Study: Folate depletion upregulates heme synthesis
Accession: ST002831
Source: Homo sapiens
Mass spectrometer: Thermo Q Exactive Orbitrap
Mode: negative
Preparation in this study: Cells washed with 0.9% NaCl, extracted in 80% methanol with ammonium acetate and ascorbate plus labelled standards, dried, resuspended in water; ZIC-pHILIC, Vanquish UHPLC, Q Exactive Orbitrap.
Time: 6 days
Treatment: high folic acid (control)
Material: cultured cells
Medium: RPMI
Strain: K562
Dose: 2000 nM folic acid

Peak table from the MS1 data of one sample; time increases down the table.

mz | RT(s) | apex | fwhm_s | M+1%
327.055 | 160 | 1.6e5 | 17 | -
261.061 | 161 | 7.2e5 | 21 | 14
364.089 | 161 | 5.5e5 | 20 | 11
345.046 | 161 | 5.2e5 | 16 | 12
323.062 | 161 | 4.6e5 | 16 | -
383.062 | 161 | 3.6e5 | 15 | -
74.025 | 161 | 3.3e5 | 19 | -
362.073 | 161 | 2.9e5 | 25 | -
85.029 | 161 | 2.9e5 | 21 | -
330.083 | 161 | 2.8e5 | 26 | -
186.017 | 161 | 2.7e5 | 15 | -
73.029 | 161 | 2.6e5 | 24 | -
258.098 | 161 | 2.3e5 | 14 | -
373.042 | 161 | 2.2e5 | 4 | -
321.046 | 161 | 1.9e5 | 9 | -
497.054 | 161 | 1.8e5 | 9 | -
262.028 | 161 | 1.8e5 | 31 | -
321.073 | 161 | 1.6e5 | 54 | -
299.088 | 161 | 1.2e5 | 17 | -
350.073 | 161 | 1.1e5 | 13 | -
233.155 | 161 | 1.1e5 | 10 | -
371.073 | 161 | 8.9e4 | 13 | -
235.072 | 161 | 8.8e4 | 13 | -
297.036 | 161 | 8.5e4 | 11 | -
323.052 | 161 | 8.4e4 | 6 | -
250.144 | 161 | 8.2e4 | 4 | -
257.077 | 161 | 8.0e4 | 6 | -
332.062 | 162 | 4.1e5 | 20 | 20
499.053 | 162 | 3.0e5 | 9 | -
402.068 | 162 | 1.5e5 | 16 | -
349.078 | 162 | 1.5e5 | 18 | -
498.057 | 162 | 1.0e5 | 9 | -
308.220 | 162 | 9.9e4 | 17 | -
513.049 | 163 | 6.9e5 | 12 | 23
138.020 | 163 | 6.8e5 | 17 | -
141.030 | 163 | 4.7e5 | 15 | -
94.030 | 163 | 3.3e5 | 17 | -
263.041 | 163 | 2.7e5 | 32 | -
491.068 | 163 | 2.5e5 | 12 | 27
239.067 | 163 | 2.1e5 | 13 | -
203.020 | 163 | 1.8e5 | 17 | -
173.045 | 163 | 1.6e5 | 17 | -
199.170 | 163 | 1.6e5 | 30 | -
264.072 | 163 | 1.4e5 | 11 | -
83.014 | 163 | 1.3e5 | 17 | -
253.035 | 163 | 1.1e5 | 11 | -
781.074 | 163 | 1.1e5 | 9 | -
206.013 | 163 | 9.5e4 | 11 | -
227.039 | 163 | 9.5e4 | 16 | -
227.075 | 163 | 9.1e4 | 11 | -
169.062 | 165 | 8.1e5 | 15 | -
227.020 | 165 | 7.1e5 | 15 | 11
323.088 | 165 | 6.2e5 | 18 | 14
245.013 | 165 | 6.1e5 | 14 | -
154.014 | 165 | 4.6e5 | 15 | -
155.022 | 165 | 4.1e5 | 13 | -
244.927 | 165 | 3.9e5 | 6 | -
238.036 | 165 | 3.5e5 | 21 | -
357.046 | 165 | 3.4e5 | 14 | 24
204.051 | 165 | 3.3e5 | 21 | -
271.057 | 165 | 3.0e5 | 21 | -
177.077 | 165 | 3.0e5 | 9 | -
79.006 | 165 | 2.7e5 | 15 | -
357.058 | 165 | 2.6e5 | 13 | -
237.052 | 165 | 2.6e5 | 21 | -
110.025 | 165 | 2.4e5 | 17 | -
113.035 | 165 | 2.3e5 | 13 | -
245.136 | 165 | 2.3e5 | 4 | -
126.019 | 165 | 2.2e5 | 24 | -
318.046 | 165 | 2.2e5 | 19 | -
146.046 | 165 | 1.9e5 | 11 | -
227.067 | 165 | 1.6e5 | 15 | -
365.073 | 165 | 1.4e5 | 13 | -
273.073 | 165 | 1.3e5 | 20 | -
819.562 | 165 | 1.2e5 | 15 | -
108.009 | 165 | 1.2e5 | 9 | -
150.019 | 165 | 1.1e5 | 13 | -
124.004 | 165 | 1.1e5 | 11 | -
151.999 | 165 | 1.0e5 | 9 | -
398.073 | 165 | 1.0e5 | 6 | -
394.099 | 165 | 1.0e5 | 21 | -
129.056 | 165 | 8.6e4 | 11 | -
253.083 | 165 | 8.3e4 | 4 | -
385.041 | 166 | 1.1e5 | 21 | -
82.030 | 167 | 4.2e5 | 15 | -
214.072 | 167 | 2.9e5 | 15 | -
98.025 | 167 | 2.6e5 | 17 | -
113.012 | 167 | 1.9e5 | 15 | -
306.046 | 167 | 1.1e5 | 13 | -
135.056 | 167 | 1.0e5 | 21 | -
361.041 | 167 | 8.7e4 | 17 | -
309.037 | 168 | 9.5e4 | 15 | -
158.046 | 169 | 4.8e5 | 15 | -
152.035 | 169 | 4.2e5 | 13 | -
134.047 | 169 | 3.9e5 | 19 | -
114.056 | 169 | 3.3e5 | 15 | -
197.045 | 169 | 3.0e5 | 13 | -
229.047 | 169 | 2.7e5 | 12 | -
404.084 | 169 | 2.3e5 | 30 | 30
235.046 | 169 | 2.3e5 | 15 | -
